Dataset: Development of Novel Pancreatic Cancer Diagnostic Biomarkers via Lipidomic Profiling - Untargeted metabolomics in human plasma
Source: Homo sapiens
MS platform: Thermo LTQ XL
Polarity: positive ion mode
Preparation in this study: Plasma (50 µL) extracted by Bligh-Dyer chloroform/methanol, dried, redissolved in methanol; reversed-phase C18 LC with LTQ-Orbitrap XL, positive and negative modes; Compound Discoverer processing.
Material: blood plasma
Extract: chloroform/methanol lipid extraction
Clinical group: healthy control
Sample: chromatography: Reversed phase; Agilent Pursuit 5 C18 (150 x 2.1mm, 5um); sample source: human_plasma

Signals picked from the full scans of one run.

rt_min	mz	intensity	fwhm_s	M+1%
9.26	100.998	1.7e5	6	-
9.27	115.014	2.1e5	21	-
9.48	463.445	5.7e5	11	-
9.54	276.215	1.7e5	14	-
9.72	801.680	2.0e5	7	-
9.81	282.174	1.9e5	11	-
9.82	157.060	2.5e5	12	-
9.82	100.998	2.2e5	13	-
9.93	391.282	2.6e5	73	-
9.95	195.035	3.3e5	271	-
9.95	104.114	1.9e5	12	-
9.95	276.216	1.8e5	7	-
9.98	260.192	3.3e5	109	-
10.04	536.573	7.9e5	10	40
10.19	494.527	6.1e5	9	39
10.42	270.314	2.4e6	29	19
10.51	815.697	2.3e5	6	-
10.73	286.309	6.7e6	38	19
10.90	226.950	2.4e5	9	-
10.92	260.192	2.4e5	13	-
10.93	494.564	1.4e6	35	-
11.02	495.567	4.6e5	39	-
11.11	226.950	2.5e5	12	-
11.34	298.345	2.3e5	3	-
11.44	369.350	2.9e5	14	-
11.53	209.051	8.5e5	496	-
11.57	100.998	2.5e5	12	-
11.74	258.278	7.5e5	109	-
11.76	157.061	2.6e5	10	-
11.84	260.192	2.6e5	46	-
11.94	226.950	3.6e5	54	-
11.97	522.558	4.8e5	12	-
11.97	544.540	3.2e5	9	-
11.97	158.963	3.1e5	48	-
12.07	90.976	2.6e5	22	-
12.16	171.098	3.4e5	486	-
12.18	282.174	2.1e5	7	-
12.30	195.035	2.3e5	127	-
12.82	282.174	1.9e5	29	-
12.98	90.976	2.0e5	12	-
